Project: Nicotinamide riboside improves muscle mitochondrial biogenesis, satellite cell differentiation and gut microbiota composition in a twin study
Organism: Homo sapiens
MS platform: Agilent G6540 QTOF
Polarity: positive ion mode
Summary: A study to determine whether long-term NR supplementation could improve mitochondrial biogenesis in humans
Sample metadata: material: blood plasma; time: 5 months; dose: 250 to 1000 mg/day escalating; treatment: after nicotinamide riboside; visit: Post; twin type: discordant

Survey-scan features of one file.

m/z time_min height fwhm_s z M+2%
732.343 1.23 8.4e2 3 - -
541.450 1.23 8.4e2 4 - -
644.493 1.23 7.5e2 23 - -
618.486 1.23 5.8e2 5 - -
560.311 1.24 1.8e3 4 1 -
227.174 1.24 1.6e3 12 - -
504.344 1.24 1.3e3 4 1 -
580.431 1.24 1.2e3 3 - -
469.391 1.24 9.3e2 20 - -
336.315 1.24 8.0e2 10 - -
612.248 1.24 7.9e2 2 - -
585.375 1.24 5.3e2 3 - -
538.539 1.24 4.3e2 9 - -
578.418 1.25 2.6e3 4 - -
591.451 1.25 9.9e2 3 - -
363.309 1.25 8.7e2 7 - -
721.584 1.25 8.1e2 3 - -
600.331 1.25 6.5e2 4 - -
621.272 1.25 6.4e2 3 - -
1281.929 1.25 5.6e2 16 - -
410.349 1.25 4.9e2 7 - -
74.096 1.25 4.8e2 15 - -
768.583 1.25 4.8e2 8 - -
258.170 1.26 2.0e3 3 - -
614.484 1.26 1.7e3 156 1 -
999.677 1.26 1.4e3 3 1 -
719.570 1.26 1.2e3 7 1 -
1029.686 1.26 1.1e3 2 - -
242.221 1.26 5.8e2 16 - -
322.287 1.26 5.1e2 10 - -
1032.703 1.26 4.8e2 2 - -
193.142 1.26 4.4e2 10 - -
115.090 1.26 4.1e2 7 - -
558.295 1.27 2.0e3 3 1 -
717.554 1.27 1.4e3 5 1 -
598.382 1.27 8.5e2 4 - -
466.330 1.27 8.1e2 4 - -
609.228 1.27 7.2e2 3 - -
378.327 1.27 7.2e2 14 - -
237.233 1.27 6.5e2 14 - -
565.565 1.27 6.4e2 15 - -
251.185 1.27 5.6e2 5 - -
598.315 1.27 5.1e2 2 - -
319.285 1.27 5.1e2 7 - -
184.171 1.27 4.1e2 4 - -
1037.655 1.28 1.9e3 6 1 -
105.954 1.28 1.4e3 13 - -
502.328 1.28 1.3e3 6 1 -
513.417 1.28 8.1e2 12 - -
602.269 1.28 5.7e2 6 - -
1027.671 1.28 4.3e2 4 - -
1301.901 1.28 4.0e2 6 - -
566.455 1.29 2.0e3 4 1 -
1005.690 1.29 1.0e3 4 - -
975.678 1.29 1.0e3 4 - -
574.384 1.29 8.4e2 5 - -
574.318 1.29 6.3e2 2 - -
266.225 1.29 6.2e2 5 - -
1253.903 1.29 5.7e2 2 - -
309.293 1.29 5.2e2 5 - -
152.071 1.29 4.9e2 7 - -
1277.900 1.29 4.7e2 6 - -
128.082 1.30 1.4e3 3 - -
585.230 1.30 8.4e2 4 - -
596.261 1.30 6.5e2 2 - -
1279.920 1.30 5.4e2 6 - -
381.341 1.30 5.2e2 11 - -
122.054 1.30 5.0e2 15 - -
601.265 1.31 1.1e3 6 - -
595.257 1.31 9.9e2 4 - -
606.296 1.31 9.5e2 3 - -
1096.601 1.31 6.0e2 4 - -
243.137 1.31 6.0e2 6 - -
667.254 1.31 5.1e2 4 - -
210.160 1.31 5.0e2 10 - -
691.539 1.31 4.4e2 6 - -
590.323 1.32 2.1e3 3 - -
1061.659 1.32 1.7e3 2 1 -
1117.718 1.32 1.1e3 2 - -
1138.689 1.32 1.0e3 2 - -
167.092 1.32 8.9e2 3 - -
659.513 1.32 4.3e2 10 - -
590.381 1.33 2.6e3 4 1 -
570.457 1.33 2.3e3 156 - -
217.015 1.33 1.4e3 7 - -
582.296 1.33 9.4e2 2 - -
292.159 1.33 7.9e2 6 - -
562.424 1.33 5.1e2 4 - -
562.326 1.34 2.3e3 5 - -
776.510 1.34 8.8e2 2 - -
623.286 1.34 7.0e2 3 - -
532.339 1.34 6.8e2 8 - -
172.120 1.35 2.5e3 4 - -
136.049 1.35 1.1e3 4 - -
1059.747 1.35 4.6e2 3 - -
506.360 1.36 2.1e3 5 1 -
72.044 1.36 8.0e2 2 - -
1567.063 1.37 2.6e3 3 1 86
339.288 1.37 7.2e2 4 - -
536.404 1.38 1.8e3 2 - -
534.352 1.38 1.5e3 5 - -
1587.030 1.38 1.1e3 4 1 -
672.291 1.38 1.1e3 4 - -
621.277 1.38 8.9e2 4 - -
175.988 1.38 5.9e2 2 - -
169.097 1.38 5.3e2 3 - -
580.405 1.38 5.2e2 4 - -
1057.715 1.38 4.4e2 4 - -
541.446 1.38 4.4e2 7 - -
560.311 1.39 1.9e3 4 1 -
1085.659 1.39 1.4e3 4 1 -
396.162 1.39 1.0e3 3 - -
530.325 1.39 5.2e2 3 - -
1071.163 1.39 3.9e2 3 - -
330.228 1.40 1.4e3 3 - -
1053.687 1.40 8.6e2 3 - -
1052.675 1.40 7.4e2 3 - -
1585.011 1.40 6.7e2 4 1 -
1109.647 1.40 5.9e2 2 - -
987.640 1.42 2.2e3 2 1 -
583.256 1.42 9.9e2 2 - -
619.253 1.42 7.5e2 3 - -
1580.988 1.42 4.1e2 2 - -
558.296 1.43 2.4e3 4 1 -
1028.690 1.43 2.1e3 2 - -
1559.004 1.43 1.9e3 2 1 108
963.641 1.43 1.5e3 4 - -
578.394 1.43 9.2e2 3 - -
540.308 1.43 7.7e2 4 - -
337.274 1.43 6.7e2 4 - -
1277.902 1.43 5.8e2 6 1 75
199.129 1.43 5.6e2 19 - -
1532.985 1.44 1.1e3 4 1 -
1054.631 1.44 8.6e2 4 1 -
1043.137 1.44 7.9e2 5 - -
257.114 1.44 7.8e2 3 - -
555.393 1.44 4.7e2 4 - -
1303.911 1.44 4.5e2 13 - -
599.439 1.45 9.1e2 2 - -
1042.129 1.45 4.6e2 3 - -
258.111 1.46 2.6e3 6 - -
313.274 1.46 2.2e3 4 1 -
1030.128 1.46 1.5e3 3 1 34
1019.131 1.46 1.3e3 3 - -
104.107 1.46 1.0e3 5 - -
596.259 1.46 7.9e2 6 - -
1278.295 1.46 4.6e2 2 - -
554.392 1.47 1.8e3 5 - -
1508.984 1.47 1.8e3 4 1 -
1031.634 1.47 1.2e3 4 - -
318.228 1.47 1.2e3 4 - -
770.461 1.47 9.7e2 3 2 -
497.261 1.47 9.3e2 4 - -
1253.900 1.47 6.3e2 6 1 -
1539.914 1.47 4.8e2 2 - -
1266.797 1.47 4.5e2 2 - -
782.458 1.47 4.3e2 3 2 -
1301.896 1.47 4.1e2 7 - -
1044.583 1.48 1.5e3 4 1 24
255.146 1.48 1.2e3 6 - -
1484.987 1.48 1.0e3 4 1 -
1035.637 1.48 6.2e2 6 1 -
237.233 1.48 4.8e2 16 - -
1011.639 1.49 1.8e3 4 1 -
595.256 1.49 1.8e3 6 - -
200.139 1.49 9.3e2 5 - -
476.313 1.49 8.8e2 4 - -
541.457 1.49 5.3e2 6 - -
158.103 1.49 4.9e2 12 - -
1078.569 1.49 4.4e2 2 - -
532.282 1.50 1.1e3 4 - -
186.124 1.50 7.4e2 6 - -
243.287 1.50 7.0e2 22 - -
208.134 1.50 6.5e2 8 - -
384.772 1.50 6.0e2 7 - -
193.142 1.50 5.8e2 9 - -
975.648 1.51 2.3e3 2 1 -
1001.662 1.51 2.0e3 4 1 -
227.176 1.51 1.0e3 5 - -
999.651 1.51 6.9e2 6 1 -
464.312 1.51 4.6e2 3 - -
283.174 1.51 4.5e2 10 - -
640.317 1.52 1.9e3 4 - -
480.309 1.52 1.6e3 4 1 -
226.179 1.52 7.3e2 6 - -
307.146 1.52 5.8e2 6 - -
520.280 1.52 5.4e2 4 - -
213.145 1.52 5.2e2 4 - -
507.359 1.52 4.9e2 4 - -
243.208 1.52 4.8e2 12 - -
492.309 1.53 2.4e3 5 - -
504.306 1.53 1.5e3 4 - -
584.262 1.53 1.1e3 9 - -
574.317 1.53 1.1e3 4 - -
834.596 1.53 6.9e2 7 1 -
378.325 1.53 5.3e2 4 - -
1206.430 1.53 5.1e2 2 - -
160.097 1.53 4.0e2 4 - -
286.104 1.54 2.6e3 3 - -
227.171 1.54 1.3e3 5 - -
212.144 1.54 1.2e3 75 - -
584.371 1.54 8.2e2 3 - -
181.085 1.54 7.2e2 3 - -
168.123 1.54 5.9e2 20 - -
322.283 1.54 5.4e2 5 - -
568.296 1.54 4.8e2 12 - -
528.429 1.54 4.1e2 7 - -
242.219 1.54 4.0e2 7 - -
632.181 1.54 4.0e2 5 - -
154.061 1.55 1.5e3 3 - -
384.347 1.55 1.4e3 86 - -
159.027 1.55 9.6e2 3 - -
711.102 1.55 8.6e2 5 - -
440.276 1.55 6.7e2 3 - -
961.625 1.55 5.9e2 4 - -
172.097 1.55 5.7e2 5 - -
709.105 1.55 4.5e2 4 - -
289.293 1.55 4.1e2 7 - -
466.329 1.56 9.6e2 4 - -
481.347 1.56 6.3e2 7 - -
985.625 1.56 6.0e2 3 - -
157.170 1.56 5.6e2 4 - -
72.081 1.56 5.0e2 3 - -
181.134 1.56 4.8e2 14 - -
935.612 1.57 2.2e3 3 1 -
144.081 1.57 1.9e3 4 - -
143.074 1.57 1.5e3 4 - -
506.264 1.57 1.4e3 3 1 -
118.065 1.57 1.1e3 4 - -
174.149 1.57 1.1e3 4 - -
257.223 1.57 7.7e2 9 - -
305.193 1.57 7.5e2 2 - -
170.060 1.57 7.4e2 4 - -
450.297 1.57 7.1e2 3 - -
266.113 1.57 7.0e2 4 - -
434.200 1.57 6.1e2 3 - -
301.118 1.57 5.8e2 6 - -
269.126 1.57 5.3e2 4 - -
142.064 1.57 4.8e2 3 - -
515.411 1.58 5.6e2 9 - -
659.511 1.58 5.3e2 7 - -
351.333 1.58 4.9e2 9 - -
347.235 1.58 4.6e2 4 - -
629.177 1.59 7.4e2 7 - -
210.160 1.59 5.9e2 12 - -
122.054 1.59 5.8e2 9 - -
538.536 1.59 4.5e2 9 - -
227.176 1.60 1.4e3 11 - -
428.337 1.60 1.1e3 7 - -
464.283 1.60 5.7e2 5 - -
601.470 1.60 5.4e2 6 - -
358.092 1.60 4.8e2 11 - -
337.143 1.61 9.9e2 35 - -
290.162 1.61 7.1e2 2 - -
246.168 1.61 6.7e2 4 - -
116.106 1.62 8.5e2 2 - -
452.314 1.62 5.5e2 4 - -
466.293 1.63 1.9e3 3 - -
678.324 1.63 6.6e2 3 - -
110.060 1.63 5.7e2 4 - -
498.400 1.63 5.3e2 3 - -
364.141 1.63 4.1e2 6 - -
454.330 1.64 1.0e3 3 - -
540.366 1.64 8.0e2 7 - -
292.155 1.64 6.2e2 3 - -
365.343 1.64 4.2e2 13 - -
484.406 1.64 4.1e2 13 - -
112.050 1.65 2.5e3 4 - -
279.133 1.65 1.6e3 3 - -
226.178 1.65 6.8e2 9 - -
59.072 1.65 5.0e2 4 - -
679.509 1.65 4.1e2 12 - -
354.337 1.65 3.9e2 4 - -
226.159 1.66 1.4e3 8 - -
425.367 1.66 8.3e2 37 - -
312.158 1.66 6.4e2 14 - -
547.365 1.66 4.9e2 4 - -
707.490 1.66 4.2e2 7 - -
428.379 1.67 4.8e2 7 - -
111.055 1.67 4.4e2 14 - -
58.065 1.67 4.2e2 5 - -
466.330 1.68 2.1e3 4 1 -
136.049 1.68 7.4e2 15 - -
224.130 1.68 4.0e2 4 - -
143.154 1.68 4.0e2 9 - -
572.463 1.68 3.9e2 7 - -
244.192 1.69 1.2e3 17 - -
299.138 1.69 6.0e2 6 - -
162.128 1.69 5.9e2 17 - -
210.163 1.69 4.6e2 7 - -
488.312 1.69 4.2e2 5 - -
143.118 1.70 2.3e3 6 - -
496.421 1.70 2.3e3 98 - -
123.055 1.70 4.0e2 6 - -
302.196 1.71 7.1e2 10 - -
777.692 1.71 5.0e2 3 - -
548.275 1.72 1.9e3 4 1 -
464.315 1.72 1.5e3 4 1 -
173.082 1.72 8.4e2 5 - -
710.206 1.72 4.9e2 17 - -
283.175 1.72 4.3e2 13 - -
266.104 1.72 4.0e2 5 - -
308.294 1.73 1.6e3 11 - -
245.151 1.73 1.6e3 4 - -
243.184 1.73 1.3e3 2 - -
469.392 1.73 8.5e2 12 - -
532.439 1.73 5.9e2 12 - -
346.226 1.73 5.7e2 5 - -
300.201 1.73 5.2e2 7 - -
130.097 1.73 5.2e2 5 - -
92.933 1.73 4.2e2 14 - -
385.270 1.73 4.0e2 4 - -
170.127 1.73 4.0e2 7 - -
154.073 1.74 9.3e2 4 - -
301.118 1.74 5.7e2 9 - -
195.150 1.74 5.2e2 8 - -
290.283 1.74 5.1e2 13 - -
564.247 1.74 4.8e2 3 - -
358.096 1.74 4.3e2 5 - -
524.276 1.75 1.1e3 4 - -
498.401 1.75 5.6e2 26 - -
462.260 1.75 5.4e2 5 - -
285.299 1.76 9.4e2 4 - -
245.191 1.76 5.1e2 11 - -
160.133 1.77 1.1e3 3 - -
220.120 1.77 8.5e2 4 - -
534.314 1.77 8.5e2 10 - -
189.073 1.78 1.0e3 5 - -
181.134 1.78 4.6e2 7 - -
746.566 1.78 4.4e2 5 - -
538.540 1.78 4.1e2 14 - -
129.102 1.79 2.4e3 5 - -
504.305 1.79 1.3e3 6 - -
312.326 1.79 9.8e2 24 - -
358.092 1.79 6.0e2 14 - -
130.104 1.79 5.1e2 2 - -
408.332 1.79 4.4e2 8 - -
251.184 1.79 4.1e2 12 - -
482.324 1.80 2.4e3 4 1 -
438.298 1.80 2.3e3 4 1 -
101.108 1.80 4.9e2 4 - -
528.436 1.80 4.6e2 7 - -
280.237 1.80 4.3e2 10 - -
277.199 1.80 4.2e2 28 - -
302.197 1.81 1.3e3 5 - -
460.279 1.81 7.7e2 4 - -
546.354 1.81 7.0e2 6 - -
382.380 1.81 5.1e2 9 - -
288.225 1.81 4.1e2 5 - -
336.315 1.82 1.1e3 26 - -
299.136 1.82 8.9e2 2 - -
707.491 1.82 6.1e2 14 - -
107.069 1.82 6.0e2 6 - -
501.277 1.82 5.9e2 6 - -
264.126 1.82 5.0e2 3 - -
147.983 1.82 4.3e2 21 - -
112.049 1.82 4.1e2 5 - -
119.090 1.82 4.1e2 9 - -
343.293 1.82 3.9e2 6 - -
226.083 1.83 2.0e3 4 - -
134.118 1.83 1.9e3 6 - -
229.199 1.83 6.3e2 15 - -
304.175 1.83 6.3e2 5 - -
385.349 1.83 5.8e2 27 - -
354.337 1.83 4.9e2 6 - -
708.497 1.83 4.7e2 12 - -
440.383 1.83 4.7e2 16 - -
347.314 1.83 4.5e2 4 - -
193.140 1.83 4.2e2 10 - -
256.173 1.83 4.1e2 9 - -
601.471 1.84 5.0e2 14 - -
213.145 1.84 4.9e2 4 - -
243.206 1.85 8.0e2 13 - -
279.172 1.85 7.7e2 7 - -
213.196 1.85 5.0e2 11 - -
408.180 1.85 3.8e2 6 - -
180.089 1.86 7.3e2 4 - -
176.143 1.86 4.3e2 9 - -
410.347 1.87 4.4e2 17 - -
810.600 1.87 4.3e2 7 - -
500.276 1.88 2.0e3 7 - -
538.350 1.88 1.1e3 11 - -
351.329 1.88 7.0e2 20 - -
171.149 1.88 5.8e2 7 - -
337.275 1.88 5.6e2 5 - -
157.170 1.88 5.0e2 15 - -
287.169 1.88 4.7e2 5 - -
364.307 1.88 4.7e2 5 - -
181.071 1.89 9.3e2 4 - -
541.451 1.89 6.8e2 29 - -
562.347 1.89 5.3e2 12 - -
422.350 1.89 4.9e2 6 - -
199.082 1.90 2.7e3 3 - -
265.117 1.90 1.1e3 4 - -
615.486 1.90 6.1e2 28 - -
262.253 1.90 5.9e2 43 - -
153.100 1.90 4.1e2 4 - -
276.197 1.91 1.1e3 31 - -
100.050 1.91 9.9e2 2 - -
226.180 1.91 7.7e2 5 - -
